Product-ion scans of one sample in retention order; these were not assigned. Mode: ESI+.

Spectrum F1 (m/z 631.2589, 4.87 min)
intense: m/z 631.2575
moderate: m/z 353.1754; 365.1377; 509.2544; 510.2560; 537.2474; 543.2016; 603.2651; 629.2502; 629.3352

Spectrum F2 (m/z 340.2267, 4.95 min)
intense: m/z 137.0586; 277.1790; 278.1851
moderate: m/z 111.0456; 134.0963; 138.0614; 161.0950; 231.1765; 249.1810; 323.1950

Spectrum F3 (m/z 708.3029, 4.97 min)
intense: m/z 134.0965; 340.2269; 341.2297; 496.3170; 497.3201; 687.4100; 688.4123
moderate: m/z 135.0995; 498.3224; 689.4166

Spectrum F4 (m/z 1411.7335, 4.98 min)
intense: m/z 340.2270; 496.3169; 497.3203; 687.4117; 688.4138; 726.4178
moderate: m/z 341.2315; 704.4352; 705.4408; 727.4214

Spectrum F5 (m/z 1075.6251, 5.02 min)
intense: m/z 723.4111; 723.9114; 724.4138
moderate: m/z 340.2289; 371.3083; 371.6942; 372.1968; 496.3210; 687.4218; 724.9153

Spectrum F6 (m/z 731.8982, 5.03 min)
intense: m/z 728.4250; 729.4276
moderate: m/z 121.0642; 134.0976; 312.2344; 340.2283; 379.6819; 380.1805; 727.4204; 731.8969

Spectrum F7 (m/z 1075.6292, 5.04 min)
intense: m/z 723.4119; 723.9153; 724.4166
moderate: m/z 371.7003; 372.2030; 372.7028; 724.9135; 725.4224; 726.4144; 727.3882

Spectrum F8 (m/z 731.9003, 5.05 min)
intense: m/z 728.4255
moderate: m/z 134.0950; 340.2233; 368.1626; 379.6796; 380.1837; 380.6859; 727.4222; 729.4273; 731.8965

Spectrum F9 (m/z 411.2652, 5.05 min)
intense: m/z 121.0643; 371.6964; 372.1976
moderate: m/z 134.0950; 266.1488; 327.1642; 370.2049; 372.7007; 373.6949; 392.2083

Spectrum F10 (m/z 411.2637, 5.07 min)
intense: m/z 371.6970; 372.1978
moderate: m/z 121.0636; 134.0926; 164.1055; 372.6977; 373.1984; 374.1941
faint: m/z 284.1502; 396.1834

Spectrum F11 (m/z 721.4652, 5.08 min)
intense: m/z 134.0963; 340.2278; 371.6952; 372.1981
moderate: m/z 121.0646; 316.1611; 341.2296; 496.3173; 497.3253; 687.4113

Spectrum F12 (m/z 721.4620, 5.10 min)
intense: m/z 134.0955; 340.2290; 371.6949; 372.1996; 387.2029; 496.3187
moderate: m/z 316.1651; 372.6994; 397.1858; 687.4203

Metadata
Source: Cyanobacteria
Acquired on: maXis
Study: Cyanobacteria Plate 32 33 34
Keywords: cyanobacterial extracts
